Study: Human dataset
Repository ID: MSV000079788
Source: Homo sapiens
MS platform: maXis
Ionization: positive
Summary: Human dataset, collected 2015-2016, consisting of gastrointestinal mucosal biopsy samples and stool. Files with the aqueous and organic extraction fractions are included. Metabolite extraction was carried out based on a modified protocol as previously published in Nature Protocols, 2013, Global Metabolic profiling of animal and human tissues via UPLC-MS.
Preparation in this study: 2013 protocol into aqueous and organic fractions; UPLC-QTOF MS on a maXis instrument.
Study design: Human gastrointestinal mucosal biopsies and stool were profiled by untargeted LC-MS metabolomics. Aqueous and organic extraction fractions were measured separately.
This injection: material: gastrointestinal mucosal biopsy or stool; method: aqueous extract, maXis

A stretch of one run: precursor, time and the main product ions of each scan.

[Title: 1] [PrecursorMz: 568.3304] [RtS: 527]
(104.105 : 3496); (105.110 : 991); (124.998 : 1166); (126.065 : 394)
(140.069 : 456); (146.980 : 1323); (176.087 : 591); (177.163 : 377)
(181.023 : 602); (184.070 : 10000); (184.125 : 501); (235.171 : 400)
(314.275 : 377); (339.952 : 422); (363.288 : 991); (465.231 : 732)
(474.202 : 377); (509.259 : 6455); (510.261 : 1813); (511.259 : 659)
(511.486 : 512); (568.327 : 1649)

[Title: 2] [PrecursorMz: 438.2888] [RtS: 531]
(98.982 : 200); (155.006 : 605); (198.047 : 107); (266.278 : 10000)
(267.281 : 1956); (268.284 : 191); (284.288 : 2510); (285.290 : 400)
(364.252 : 567); (365.255 : 122); (420.276 : 483); (421.280 : 137)
(438.289 : 787)

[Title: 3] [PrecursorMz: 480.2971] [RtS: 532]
(95.082 : 222); (98.980 : 344); (104.104 : 2146); (109.097 : 222)
(124.997 : 536); (135.112 : 176); (142.021 : 196); (151.144 : 180)
(155.005 : 353); (163.145 : 158); (166.059 : 270); (173.016 : 338)
(184.068 : 2578); (216.059 : 452); (247.238 : 237); (265.244 : 421)
(266.274 : 493); (308.287 : 1277); (309.287 : 369); (339.281 : 10000)
(340.284 : 2260); (341.288 : 438)

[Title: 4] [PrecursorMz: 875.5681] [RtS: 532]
(120.075 : 215); (129.097 : 228); (136.072 : 196); (142.019 : 178)
(155.006 : 291); (159.084 : 183); (173.121 : 225); (266.277 : 2969)
(267.283 : 633); (284.287 : 1552); (285.291 : 229); (364.248 : 586)
(395.250 : 247); (420.277 : 1470); (421.282 : 307); (431.221 : 218)
(438.287 : 10000); (439.289 : 2268); (440.293 : 232); (488.244 : 251)
(518.304 : 222); (686.372 : 215)

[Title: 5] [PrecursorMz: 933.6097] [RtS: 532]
(104.104 : 1212); (105.104 : 146); (120.077 : 159); (129.097 : 180)
(136.072 : 145); (155.005 : 204); (159.087 : 138); (184.068 : 2520)
(185.071 : 176); (258.104 : 274); (266.278 : 165); (284.288 : 144)
(313.265 : 207); (420.283 : 241); (438.286 : 711); (439.290 : 176)
(478.317 : 710); (479.323 : 186); (496.327 : 10000); (497.329 : 3540)
(498.332 : 379); (518.306 : 149)

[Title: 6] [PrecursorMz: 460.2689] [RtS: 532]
(118.917 : 746); (120.962 : 1182); (135.117 : 654); (152.141 : 595)
(160.969 : 520); (176.987 : 3010); (194.998 : 981); (210.962 : 1602)
(231.962 : 604); (252.910 : 604); (264.808 : 570); (266.277 : 1148)
(290.274 : 1567); (337.262 : 763); (391.142 : 587); (399.222 : 1031)
(415.177 : 797); (417.227 : 10000); (418.231 : 2347); (420.232 : 1366)
(433.182 : 813); (457.277 : 553)

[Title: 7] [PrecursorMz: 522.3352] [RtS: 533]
(104.103 : 1434); (124.994 : 545); (166.056 : 222); (184.066 : 10000)
(185.068 : 590); (258.100 : 281); (339.275 : 449); (504.324 : 317)
(522.335 : 1462)

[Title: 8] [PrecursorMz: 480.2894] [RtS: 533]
(98.981 : 273); (104.102 : 3062); (105.105 : 328); (107.081 : 423)
(121.094 : 419); (124.995 : 1571); (135.110 : 405); (155.004 : 1020)
(166.056 : 723); (173.014 : 485); (181.017 : 1493); (184.066 : 3713)
(216.052 : 429); (240.088 : 1168); (265.241 : 613); (266.272 : 355)
(308.280 : 1484); (309.288 : 512); (339.276 : 10000); (340.278 : 2351)
(341.282 : 729); (419.243 : 264)

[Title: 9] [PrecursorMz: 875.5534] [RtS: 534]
(120.074 : 441); (129.095 : 378); (136.069 : 472); (142.020 : 307)
(155.002 : 378); (159.082 : 401); (184.064 : 293); (198.045 : 305)
(266.273 : 2732); (267.275 : 896); (284.282 : 2747); (285.283 : 316)
(364.245 : 892); (365.242 : 343); (395.239 : 399); (420.269 : 1697)
(421.276 : 288); (431.223 : 261); (438.280 : 10000); (439.283 : 2252)
(440.285 : 341); (544.316 : 317)

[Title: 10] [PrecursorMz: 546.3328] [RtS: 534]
(98.979 : 296); (104.102 : 2708); (105.107 : 499); (124.992 : 911)
(146.975 : 1516); (173.012 : 223); (184.065 : 10000); (185.067 : 659)
(258.097 : 349); (289.237 : 263); (339.275 : 1605); (340.278 : 276)
(341.282 : 232); (363.273 : 873); (485.244 : 6367); (485.305 : 384)
(486.247 : 1730); (487.248 : 294); (522.343 : 232); (528.321 : 272)
(544.313 : 1008); (546.331 : 1233)

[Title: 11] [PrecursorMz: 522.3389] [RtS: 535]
(104.103 : 1832); (105.105 : 115); (124.995 : 667); (166.055 : 240)
(184.067 : 10000); (185.069 : 656); (258.100 : 283); (339.276 : 356)
(504.326 : 438); (505.328 : 116); (522.337 : 1941)

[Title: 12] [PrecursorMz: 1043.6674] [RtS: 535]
(104.103 : 1366); (105.106 : 112); (184.066 : 2498); (258.099 : 120)
(339.275 : 116); (485.246 : 118); (504.324 : 526); (505.329 : 208)
(518.300 : 269); (519.303 : 153); (522.336 : 10000); (523.340 : 2747)
(524.342 : 500); (536.348 : 170); (544.318 : 308); (545.319 : 319)
(625.429 : 123); (1043.668 : 1296)

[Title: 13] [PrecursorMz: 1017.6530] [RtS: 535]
(104.103 : 2876); (105.106 : 385); (124.996 : 232); (129.097 : 367)
(159.086 : 242); (184.066 : 4910); (185.068 : 323); (337.258 : 516)
(478.311 : 653); (479.315 : 240); (496.320 : 10000); (497.321 : 2676)
(504.329 : 431); (510.340 : 262); (518.307 : 357); (520.315 : 242)
(522.336 : 9194); (523.339 : 3291); (524.338 : 536); (536.359 : 244)
(544.315 : 697); (1017.652 : 1973)

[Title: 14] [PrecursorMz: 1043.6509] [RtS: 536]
(104.101 : 1891); (105.104 : 191); (120.076 : 106); (124.991 : 130)
(184.063 : 2954); (185.067 : 220); (258.092 : 166); (339.272 : 101)
(485.239 : 182); (504.317 : 519); (505.325 : 140); (518.294 : 281)
(519.300 : 190); (522.328 : 10000); (523.331 : 3044); (524.335 : 427)
(525.340 : 127); (536.343 : 219); (544.309 : 414); (545.311 : 220)
(625.427 : 227); (1043.652 : 1046)

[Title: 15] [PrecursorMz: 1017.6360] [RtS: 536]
(103.052 : 281); (104.101 : 2808); (105.105 : 304); (120.074 : 364)
(184.063 : 5273); (231.098 : 271); (337.254 : 922); (438.265 : 256)
(478.305 : 1276); (479.305 : 477); (496.314 : 7314); (497.318 : 2280)
(498.327 : 630); (504.321 : 635); (510.325 : 374); (518.296 : 452)
(522.327 : 10000); (523.330 : 2795); (524.333 : 869); (544.309 : 430)
(997.529 : 284); (1017.636 : 2339)

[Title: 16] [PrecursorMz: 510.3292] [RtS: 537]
(95.079 : 266); (98.980 : 533); (104.101 : 1350); (105.064 : 281)
(107.079 : 263); (119.078 : 300); (123.110 : 348); (124.994 : 449)
(133.094 : 299); (155.002 : 1039); (166.053 : 305); (173.010 : 709)
(175.140 : 261); (184.063 : 10000); (185.066 : 674); (247.042 : 366)
(258.094 : 287); (263.224 : 400); (327.273 : 469); (337.256 : 5410)
(338.259 : 1854); (510.328 : 1060)

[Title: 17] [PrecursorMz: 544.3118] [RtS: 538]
(104.101 : 4705); (105.105 : 424); (124.994 : 632); (146.974 : 2866)
(162.937 : 316); (181.017 : 333); (184.064 : 7148); (185.067 : 561)
(240.086 : 280); (339.274 : 2076); (340.278 : 682); (363.267 : 575)
(441.211 : 359); (473.177 : 635); (485.241 : 10000); (485.312 : 431)
(486.243 : 3262); (487.247 : 378); (504.317 : 570); (528.319 : 414)
(542.308 : 290); (544.311 : 1655)

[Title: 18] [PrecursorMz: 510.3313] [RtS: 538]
(95.081 : 366); (98.978 : 619); (104.102 : 1276); (105.064 : 245)
(109.097 : 238); (123.111 : 195); (124.991 : 479); (135.106 : 198)
(147.108 : 215); (149.123 : 213); (155.001 : 682); (163.138 : 275)
(173.013 : 519); (184.064 : 10000); (185.067 : 672); (186.068 : 227)
(258.097 : 327); (327.272 : 491); (337.258 : 3955); (338.261 : 1164)
(492.324 : 492); (510.331 : 1819)

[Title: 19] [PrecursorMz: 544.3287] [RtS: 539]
(104.105 : 4841); (124.997 : 777); (136.926 : 395); (146.979 : 2874)
(154.938 : 617); (166.057 : 424); (184.070 : 8491); (240.098 : 529)
(258.111 : 428); (296.010 : 437); (339.284 : 2664); (340.284 : 786)
(363.287 : 806); (441.228 : 504); (457.194 : 538); (473.188 : 529)
(475.207 : 420); (485.255 : 10000); (486.258 : 3159); (487.261 : 588)
(528.334 : 546); (544.327 : 1979)

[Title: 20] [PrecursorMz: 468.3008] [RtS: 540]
(95.088 : 502); (96.083 : 486); (98.981 : 594); (109.099 : 564)
(124.905 : 502); (127.143 : 571); (137.127 : 803); (152.051 : 579)
(155.006 : 1414); (155.175 : 502); (169.024 : 486); (169.127 : 517)
(171.131 : 494); (204.262 : 703); (227.166 : 510); (271.252 : 602)
(296.290 : 2194); (313.264 : 571); (327.284 : 10000); (328.287 : 2394)
(354.810 : 502); (462.093 : 695)

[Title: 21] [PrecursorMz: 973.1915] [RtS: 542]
(120.080 : 2024); (136.073 : 5898); (175.115 : 3171); (184.069 : 2123)
(201.084 : 2205); (243.130 : 2448); (257.122 : 1825); (302.133 : 1770)
(317.192 : 1825); (328.195 : 2177); (356.187 : 4463); (360.187 : 2837)
(431.229 : 2710); (488.251 : 10000); (489.252 : 2421); (559.284 : 6494)
(560.290 : 1888); (592.344 : 2123); (672.369 : 5928); (801.411 : 2375)
(914.493 : 4128); (915.485 : 2014)

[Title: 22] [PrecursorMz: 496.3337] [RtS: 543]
(98.983 : 164); (104.105 : 1919); (105.107 : 138); (108.022 : 109)
(124.999 : 762); (155.007 : 187); (166.060 : 149); (184.071 : 10000)
(185.074 : 485); (186.075 : 124); (239.233 : 110); (258.107 : 165)
(268.952 : 115); (313.268 : 1201); (314.273 : 310); (393.230 : 127)
(478.322 : 318); (479.327 : 264); (496.332 : 870)

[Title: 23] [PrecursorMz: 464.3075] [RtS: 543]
(95.084 : 208); (98.092 : 263); (98.982 : 651); (110.101 : 180)
(121.099 : 231); (124.013 : 158); (142.026 : 200); (155.008 : 1265)
(171.142 : 164); (173.016 : 178); (198.053 : 180); (292.296 : 10000)
(293.298 : 2593); (294.302 : 378); (310.305 : 3262); (311.309 : 817)
(327.285 : 372); (390.270 : 1203); (391.270 : 180); (446.297 : 1058)
(447.303 : 417); (464.306 : 1770)

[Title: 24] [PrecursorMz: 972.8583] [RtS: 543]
(136.075 : 5142); (159.089 : 2605); (175.115 : 4761); (184.069 : 2803)
(243.131 : 4421); (257.121 : 6523); (328.190 : 4451); (356.184 : 4451)
(360.191 : 3352); (431.228 : 3816); (464.308 : 6382); (488.250 : 10000)
(489.250 : 4126); (510.350 : 3591); (552.307 : 2620); (559.287 : 8774)
(560.292 : 2788); (591.838 : 3872); (672.374 : 4353); (737.895 : 2874)
(801.414 : 4395); (914.487 : 5366)

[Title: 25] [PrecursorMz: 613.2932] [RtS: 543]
(129.100 : 379); (142.870 : 278); (184.065 : 508); (201.979 : 302)
(255.116 : 298); (271.143 : 455); (284.117 : 427); (285.168 : 359)
(299.135 : 395); (304.188 : 294); (312.386 : 282); (313.150 : 10000)
(313.269 : 407); (314.153 : 3586); (339.284 : 351); (340.294 : 282)
(341.265 : 379); (455.210 : 290); (527.187 : 282); (557.157 : 512)
(611.281 : 343); (613.294 : 564)

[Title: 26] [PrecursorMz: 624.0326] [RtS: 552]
(269.934 : 117); (289.940 : 146); (329.955 : 109); (331.952 : 201)
(351.958 : 138); (393.969 : 345); (413.975 : 222); (415.970 : 256)
(455.988 : 321); (475.993 : 367); (477.987 : 445); (540.005 : 1339)
(541.006 : 194); (558.015 : 471); (622.028 : 10000); (624.034 : 237)

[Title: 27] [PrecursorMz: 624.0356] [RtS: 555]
(289.940 : 157); (291.937 : 103); (329.957 : 102); (331.953 : 303)
(351.960 : 137); (353.955 : 129); (393.969 : 331); (413.975 : 343)
(415.972 : 170); (455.986 : 343); (457.983 : 102); (475.994 : 349)
(477.988 : 556); (540.005 : 1227); (541.006 : 208); (558.016 : 374)
(622.029 : 10000); (624.030 : 228)

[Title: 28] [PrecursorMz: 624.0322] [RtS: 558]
(269.935 : 105); (287.947 : 100); (289.942 : 149); (331.954 : 224)
(351.958 : 172); (393.970 : 358); (413.974 : 212); (415.971 : 246)
(455.984 : 243); (457.982 : 105); (475.992 : 320); (477.989 : 534)
(540.006 : 1226); (541.007 : 190); (558.014 : 397); (622.029 : 10000)
(624.031 : 296)

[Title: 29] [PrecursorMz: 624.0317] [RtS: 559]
(274.930 : 104); (289.942 : 138); (331.952 : 191); (351.959 : 175)
(353.952 : 107); (393.969 : 405); (413.975 : 245); (415.971 : 255)
(455.984 : 297); (475.993 : 302); (477.988 : 498); (540.005 : 1381)
(541.008 : 225); (558.015 : 432); (622.029 : 10000); (624.031 : 332)

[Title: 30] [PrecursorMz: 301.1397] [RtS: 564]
(104.106 : 1418); (112.990 : 2307); (118.920 : 3855); (121.012 : 3108)
(136.930 : 10000); (137.008 : 2737); (152.036 : 1089); (154.942 : 2966)
(158.040 : 1776); (162.945 : 1103); (169.042 : 1046); (171.012 : 1346)
(171.951 : 1160); (172.950 : 1132); (180.955 : 2078); (184.071 : 6675)
(192.955 : 1691); (203.092 : 2478); (210.964 : 1418); (221.098 : 1332)
(228.974 : 2622); (240.026 : 1246)

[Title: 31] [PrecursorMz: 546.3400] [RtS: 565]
(104.105 : 2869); (105.107 : 280); (124.997 : 266); (146.978 : 2091)
(165.089 : 259); (184.068 : 1637); (221.010 : 246); (236.980 : 335)
(240.091 : 311); (247.197 : 295); (258.099 : 295); (283.943 : 277)
(301.133 : 253); (341.297 : 2134); (363.278 : 398); (443.240 : 311)
(487.268 : 10000); (488.271 : 3245); (489.275 : 602); (506.348 : 677)
(524.357 : 411); (546.341 : 2062)

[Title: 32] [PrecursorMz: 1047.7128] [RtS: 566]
(104.103 : 1170); (184.069 : 2225); (185.070 : 270); (186.072 : 201)
(258.104 : 139); (288.132 : 105); (341.299 : 222); (487.261 : 170)
(506.348 : 685); (507.351 : 114); (524.358 : 10000); (525.362 : 3096)
(526.364 : 352); (527.363 : 125); (538.370 : 118); (539.381 : 130)
(546.338 : 284); (627.452 : 188); (628.458 : 101); (1047.713 : 1130)

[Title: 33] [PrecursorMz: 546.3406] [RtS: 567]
(104.104 : 3440); (146.978 : 2460); (163.008 : 281); (169.020 : 249)
(184.068 : 1910); (185.070 : 231); (227.941 : 306); (229.923 : 291)
(240.092 : 236); (267.259 : 468); (285.946 : 400); (341.296 : 2457)
(342.303 : 920); (363.280 : 390); (443.246 : 366); (477.215 : 281)
(487.095 : 231); (487.268 : 10000); (488.270 : 4453); (489.272 : 550)
(507.347 : 246); (546.342 : 1642)

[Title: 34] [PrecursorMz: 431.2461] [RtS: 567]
(94.986 : 1179); (109.099 : 1179); (112.997 : 6206); (114.000 : 761)
(135.115 : 793); (139.044 : 696); (149.022 : 986); (151.010 : 707)
(157.097 : 686); (169.021 : 10000); (170.026 : 1586); (171.034 : 847)
(173.908 : 729); (175.150 : 707); (187.037 : 847); (210.977 : 771)
(213.014 : 686); (252.950 : 858); (291.177 : 675); (299.946 : 696)
(309.068 : 943); (332.930 : 686)

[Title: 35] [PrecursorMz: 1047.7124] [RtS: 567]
(104.104 : 1300); (105.108 : 171); (120.076 : 180); (184.068 : 2284)
(185.074 : 186); (339.278 : 126); (362.019 : 100); (487.270 : 134)
(506.348 : 671); (524.359 : 10000); (525.362 : 3433); (526.367 : 519)
(527.916 : 107); (538.375 : 190); (546.340 : 378); (547.345 : 144)
(613.245 : 102); (627.450 : 248); (628.450 : 172); (1047.717 : 1288)

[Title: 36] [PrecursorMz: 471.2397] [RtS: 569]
(109.099 : 1024); (112.998 : 1996); (129.071 : 710); (134.979 : 3982)
(145.097 : 1014); (169.025 : 1338); (176.983 : 700); (209.014 : 2937)
(210.026 : 690); (227.175 : 773); (298.249 : 857); (298.994 : 763)
(337.270 : 4180); (338.270 : 1787); (341.297 : 710); (344.259 : 784)
(362.289 : 721); (377.256 : 3230); (405.151 : 794); (439.215 : 836)
(453.231 : 1359); (471.239 : 10000)

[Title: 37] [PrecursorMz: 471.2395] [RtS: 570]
(93.066 : 600); (107.082 : 669); (134.978 : 2522); (135.112 : 661)
(145.097 : 538); (152.054 : 538); (158.128 : 538); (176.996 : 738)
(191.008 : 899); (195.082 : 669); (209.013 : 738); (222.780 : 615)
(298.252 : 576); (310.158 : 538); (337.266 : 2637); (337.314 : 615)
(338.275 : 1338); (339.265 : 707); (359.252 : 607); (377.258 : 1569)
(405.152 : 653); (471.240 : 10000)

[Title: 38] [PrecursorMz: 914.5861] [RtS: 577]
(120.081 : 594); (129.067 : 323); (129.100 : 778); (136.074 : 444)
(155.011 : 660); (169.022 : 340); (217.129 : 320); (294.313 : 2274)
(295.320 : 858); (312.326 : 2069); (313.331 : 378); (337.272 : 424)
(374.280 : 389); (392.292 : 615); (423.286 : 465); (448.317 : 1254)
(449.324 : 517); (466.327 : 10000); (467.331 : 1792); (471.249 : 399)
(484.189 : 465); (549.270 : 320)

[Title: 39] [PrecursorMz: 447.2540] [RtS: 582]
(91.057 : 671); (94.991 : 641); (95.085 : 841); (107.088 : 554)
(109.102 : 958); (113.001 : 6060); (133.101 : 490); (134.982 : 2150)
(137.134 : 460); (169.028 : 7935); (175.149 : 690); (187.037 : 750)
(239.241 : 577); (245.229 : 713); (263.242 : 1048); (313.279 : 3345)
(314.282 : 1124); (337.277 : 10000); (338.280 : 1241); (353.272 : 592)
(429.254 : 520); (447.255 : 5903)

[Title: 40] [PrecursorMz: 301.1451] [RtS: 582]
(65.903 : 2878); (67.936 : 2446); (117.071 : 2230); (133.102 : 4460)
(136.932 : 10000); (141.982 : 2374); (159.090 : 2949); (159.120 : 2266)
(163.144 : 4136); (172.955 : 3850); (174.143 : 3740); (180.082 : 8057)
(183.090 : 2446); (184.075 : 3777); (187.945 : 2410); (194.952 : 2302)
(196.932 : 3274); (198.141 : 2410); (228.990 : 2698); (236.238 : 2302)
(249.007 : 2302); (280.966 : 2374)

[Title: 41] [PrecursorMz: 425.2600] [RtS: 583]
(95.084 : 365); (96.088 : 201); (103.073 : 150); (109.099 : 155)
(111.116 : 132); (112.998 : 6162); (113.998 : 176); (139.013 : 174)
(169.023 : 8174); (170.027 : 362); (171.027 : 138); (187.033 : 841)
(195.186 : 120); (221.222 : 146); (239.233 : 372); (240.238 : 150)
(257.243 : 585); (258.244 : 143); (275.252 : 134); (313.269 : 10000)
(314.272 : 2076); (315.273 : 366)

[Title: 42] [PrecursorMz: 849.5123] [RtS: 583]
(102.051 : 274); (104.103 : 226); (112.997 : 536); (169.023 : 7129)
(170.027 : 386); (185.087 : 180); (187.033 : 494); (201.877 : 164)
(239.233 : 453); (240.239 : 196); (257.242 : 282); (313.269 : 10000)
(314.272 : 1520); (315.278 : 226); (328.144 : 174); (332.160 : 210)
(407.248 : 2174); (408.253 : 721); (408.381 : 174); (409.258 : 212)
(546.343 : 462); (547.350 : 170)

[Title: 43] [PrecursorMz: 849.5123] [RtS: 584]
(112.997 : 1058); (120.078 : 186); (129.100 : 186); (140.151 : 134)
(169.023 : 9092); (170.025 : 534); (171.070 : 144); (187.033 : 989)
(213.090 : 141); (239.232 : 496); (257.245 : 154); (313.268 : 10000)
(314.272 : 1532); (315.276 : 313); (341.293 : 144); (407.248 : 3044)
(407.335 : 133); (408.254 : 554); (409.259 : 171); (491.251 : 169)
(546.339 : 313); (548.283 : 154)

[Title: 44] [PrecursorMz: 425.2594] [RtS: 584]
(94.987 : 199); (95.084 : 457); (97.099 : 105); (109.100 : 232)
(112.998 : 5337); (123.113 : 132); (129.087 : 111); (139.014 : 127)
(139.106 : 121); (155.183 : 123); (169.023 : 7363); (170.025 : 517)
(171.027 : 107); (187.033 : 980); (188.036 : 138); (239.232 : 574)
(257.244 : 344); (313.269 : 10000); (314.272 : 1823); (315.274 : 183)

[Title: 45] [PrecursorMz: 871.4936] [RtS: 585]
(113.000 : 306); (120.079 : 291); (129.099 : 181); (134.980 : 578)
(169.023 : 2751); (187.033 : 415); (209.014 : 310); (245.220 : 219)
(263.232 : 409); (313.268 : 3015); (313.319 : 182); (314.272 : 538)
(335.246 : 194); (337.268 : 2318); (338.271 : 266); (407.248 : 353)
(429.223 : 232); (431.245 : 378); (433.272 : 193); (447.242 : 10000)
(448.245 : 2087); (449.247 : 453)

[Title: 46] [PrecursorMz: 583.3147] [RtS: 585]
(98.982 : 2229); (112.120 : 1276); (123.039 : 1257); (123.120 : 1791)
(136.060 : 2590); (155.007 : 10000); (155.183 : 1200); (213.754 : 1295)
(214.935 : 1143); (251.096 : 1124); (267.273 : 1562); (283.108 : 1257)
(297.118 : 3696); (301.137 : 1200); (341.297 : 3582); (342.306 : 2800)
(344.128 : 1124); (376.236 : 1333); (476.866 : 1124); (490.185 : 1124)
(493.986 : 1200); (558.010 : 1753)

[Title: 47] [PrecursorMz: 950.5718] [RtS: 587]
(104.108 : 619); (129.099 : 969); (155.009 : 1709); (173.020 : 695)
(184.071 : 1920); (313.272 : 511); (339.285 : 655); (341.304 : 10000)
(342.309 : 3540); (343.311 : 570); (354.302 : 983); (421.269 : 2769)
(422.271 : 866); (447.247 : 691); (448.252 : 543); (506.355 : 597)
(508.301 : 1610); (524.371 : 4172); (525.370 : 1481); (526.311 : 2355)
(526.374 : 619); (527.321 : 570)

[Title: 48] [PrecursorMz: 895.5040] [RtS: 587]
(120.079 : 1003); (129.099 : 997); (134.980 : 1976); (169.025 : 2842)
(263.241 : 566); (294.312 : 754); (313.272 : 2834); (314.275 : 663)
(337.273 : 2312); (339.285 : 693); (407.255 : 1417); (408.258 : 767)
(431.257 : 632); (447.246 : 5322); (448.246 : 1198); (469.229 : 4124)
(470.322 : 864); (471.246 : 10000); (471.321 : 974); (472.249 : 3560)
(473.251 : 1204); (544.618 : 566)

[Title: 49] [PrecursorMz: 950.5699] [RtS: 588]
(106.047 : 503); (155.008 : 949); (173.021 : 716); (184.075 : 1094)
(234.121 : 471); (260.053 : 1106); (313.273 : 764); (339.292 : 640)
(341.304 : 10000); (342.308 : 2000); (343.314 : 603); (354.301 : 809)
(421.268 : 3726); (422.277 : 676); (447.249 : 921); (506.362 : 732)
(508.300 : 1605); (524.369 : 4880); (525.368 : 1541); (526.312 : 2115)
(526.378 : 563); (527.315 : 652)

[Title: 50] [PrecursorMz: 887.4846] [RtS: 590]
(120.083 : 2400); (201.132 : 2688); (294.310 : 2089); (313.277 : 6445)
(314.279 : 5244); (336.974 : 2800); (429.239 : 2134); (448.327 : 2444)
(459.248 : 2311); (463.224 : 5845); (466.333 : 4443); (557.196 : 2333)
(575.219 : 2089); (576.216 : 2333); (599.210 : 3333); (631.245 : 2957)
(631.294 : 1978); (649.256 : 2932); (812.947 : 1888); (856.451 : 1956)
(869.479 : 2089); (887.479 : 10000)

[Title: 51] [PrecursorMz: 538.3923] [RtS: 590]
(104.106 : 3140); (123.126 : 518); (125.000 : 1394); (136.062 : 534)
(153.072 : 559); (169.027 : 1110); (184.075 : 10000); (184.143 : 726)
(185.079 : 1235); (223.957 : 534); (234.768 : 518); (257.256 : 509)
(261.297 : 659); (281.086 : 584); (281.963 : 534); (313.272 : 568)
(341.312 : 643); (342.315 : 743); (361.158 : 534); (415.104 : 576)
(431.190 : 760); (538.393 : 2262)

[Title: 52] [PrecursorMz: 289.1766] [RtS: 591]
(93.059 : 294); (106.066 : 392); (112.030 : 133); (125.030 : 131)
(125.836 : 126); (157.100 : 140); (164.085 : 123); (167.076 : 272)
(168.085 : 301); (180.084 : 463); (181.090 : 452); (182.099 : 807)
(183.108 : 1447); (195.098 : 166); (197.112 : 2988); (197.176 : 133)
(198.119 : 10000); (199.123 : 1912); (269.151 : 128); (272.147 : 126)
(287.160 : 235); (289.175 : 1405)

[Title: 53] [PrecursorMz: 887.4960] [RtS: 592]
(104.054 : 2620); (120.085 : 4436); (136.074 : 2920); (159.092 : 2483)
(169.031 : 2322); (201.129 : 4023); (294.322 : 2483); (313.280 : 5815)
(336.985 : 3447); (339.294 : 2483); (431.199 : 2391); (447.260 : 2576)
(459.253 : 3127); (463.224 : 7285); (466.344 : 10000); (481.233 : 2483)
(557.210 : 2874); (575.214 : 2620); (855.476 : 3955); (869.495 : 2230)
(870.504 : 2576); (887.492 : 9058)

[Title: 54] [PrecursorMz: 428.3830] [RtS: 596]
(95.085 : 573); (96.089 : 534); (113.002 : 8999); (114.003 : 865)
(124.118 : 479); (133.105 : 463); (144.104 : 1785); (165.098 : 419)
(168.895 : 424); (169.030 : 10000); (170.034 : 2920); (171.035 : 1185)
(187.041 : 1455); (239.244 : 556); (258.264 : 672); (285.286 : 634)
(311.854 : 529); (313.281 : 2903); (314.283 : 9600); (315.287 : 2017)
(369.311 : 750); (428.384 : 4534)

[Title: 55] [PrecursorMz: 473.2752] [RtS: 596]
(107.088 : 1121); (113.001 : 4573); (134.985 : 4106); (135.119 : 1177)
(149.137 : 1554); (163.113 : 1232); (169.029 : 4729); (170.029 : 1243)
(187.040 : 1032); (209.023 : 1676); (247.242 : 1243); (265.259 : 1498)
(313.279 : 3130); (313.319 : 1376); (314.283 : 1620); (337.280 : 932)
(339.298 : 9233); (340.297 : 2286); (363.303 : 1432); (379.288 : 1043)
(471.260 : 2441); (473.277 : 10000)

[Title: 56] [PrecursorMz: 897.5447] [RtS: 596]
(101.069 : 387); (113.003 : 777); (134.984 : 1821); (169.030 : 2627)
(187.039 : 547); (313.280 : 1323); (337.281 : 630); (338.285 : 387)
(339.298 : 4177); (340.297 : 817); (363.297 : 427); (407.263 : 516)
(431.271 : 439); (433.284 : 709); (447.259 : 9692); (448.263 : 2263)
(469.242 : 848); (471.259 : 2786); (472.265 : 940); (473.275 : 10000)
(474.278 : 2563); (475.276 : 820)

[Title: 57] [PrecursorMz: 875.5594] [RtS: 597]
(113.002 : 1110); (169.029 : 10000); (170.034 : 547); (171.033 : 341)
(187.041 : 1406); (239.241 : 565); (265.259 : 375); (313.280 : 6782)
(314.282 : 1648); (315.286 : 354); (337.282 : 727); (339.296 : 7368)
(340.299 : 1736); (341.303 : 348); (407.264 : 2385); (408.267 : 472)
(409.268 : 280); (431.262 : 242); (433.279 : 1969); (434.283 : 388)
(447.258 : 2393); (448.261 : 1046)

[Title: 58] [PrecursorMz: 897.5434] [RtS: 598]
(134.984 : 1115); (147.120 : 280); (169.028 : 3027); (170.034 : 358)
(265.258 : 452); (313.280 : 790); (314.280 : 564); (337.281 : 799)
(339.297 : 4116); (340.302 : 730); (429.247 : 345); (433.283 : 1012)
(447.258 : 9541); (448.262 : 1603); (449.265 : 497); (469.243 : 423)
(471.257 : 1240); (472.257 : 511); (473.273 : 10000); (474.276 : 2351)
(475.281 : 663); (809.932 : 302)

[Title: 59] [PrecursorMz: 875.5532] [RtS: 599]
(97.102 : 281); (113.000 : 1431); (169.028 : 10000); (170.031 : 428)
(187.038 : 1382); (239.240 : 287); (265.256 : 322); (313.277 : 6738)
(314.279 : 1306); (337.277 : 431); (338.275 : 215); (339.293 : 7319)
(340.297 : 1893); (341.302 : 311); (407.259 : 2856); (408.267 : 406)
(409.267 : 215); (433.276 : 1732); (434.279 : 363); (447.254 : 2034)
(448.256 : 1119); (449.258 : 285)

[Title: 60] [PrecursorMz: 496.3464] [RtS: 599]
(76.891 : 1238); (104.108 : 1656); (113.000 : 2573); (135.120 : 1045)
(156.965 : 2861); (159.116 : 1045); (169.028 : 9263); (184.074 : 10000)
(187.038 : 2605); (219.989 : 1125); (226.781 : 1093); (265.242 : 1093)
(301.125 : 1061); (304.886 : 1287); (313.279 : 3779); (321.336 : 1270)
(327.298 : 1238); (337.278 : 2717); (339.293 : 9712); (340.297 : 3843)
(357.875 : 1110); (463.218 : 2283)

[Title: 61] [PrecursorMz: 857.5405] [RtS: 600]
(112.998 : 422); (120.081 : 307); (149.131 : 431); (169.028 : 10000)
(170.029 : 328); (199.184 : 341); (209.109 : 298); (227.926 : 349)
(242.192 : 337); (243.138 : 414); (263.239 : 456); (265.254 : 405)
(267.253 : 307); (313.278 : 771); (314.283 : 477); (339.294 : 1078)
(340.303 : 464); (407.262 : 963); (433.274 : 1338); (434.276 : 345)
(447.245 : 358); (557.344 : 464)

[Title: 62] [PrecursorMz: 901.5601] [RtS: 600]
(113.000 : 701); (134.982 : 196); (159.090 : 144); (169.026 : 8501)
(170.028 : 520); (187.036 : 1182); (247.240 : 329); (265.252 : 584)
(337.271 : 562); (339.290 : 10000); (340.292 : 2207); (341.296 : 351)
(351.939 : 147); (364.286 : 133); (433.271 : 2534); (434.275 : 544)
(447.249 : 1941); (448.252 : 806); (473.265 : 2139); (474.270 : 1000)
(475.274 : 556); (590.168 : 170)

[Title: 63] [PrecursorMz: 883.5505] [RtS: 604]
(113.000 : 1207); (129.102 : 419); (166.063 : 374); (169.026 : 10000)
(170.029 : 1006); (186.151 : 344); (241.133 : 307); (242.145 : 389)
(247.244 : 523); (265.254 : 651); (311.209 : 378); (313.274 : 378)
(337.279 : 314); (339.292 : 2385); (340.294 : 445); (433.271 : 1566)
(434.279 : 677); (435.282 : 434); (447.246 : 505); (448.256 : 411)
(473.267 : 785); (619.242 : 310)
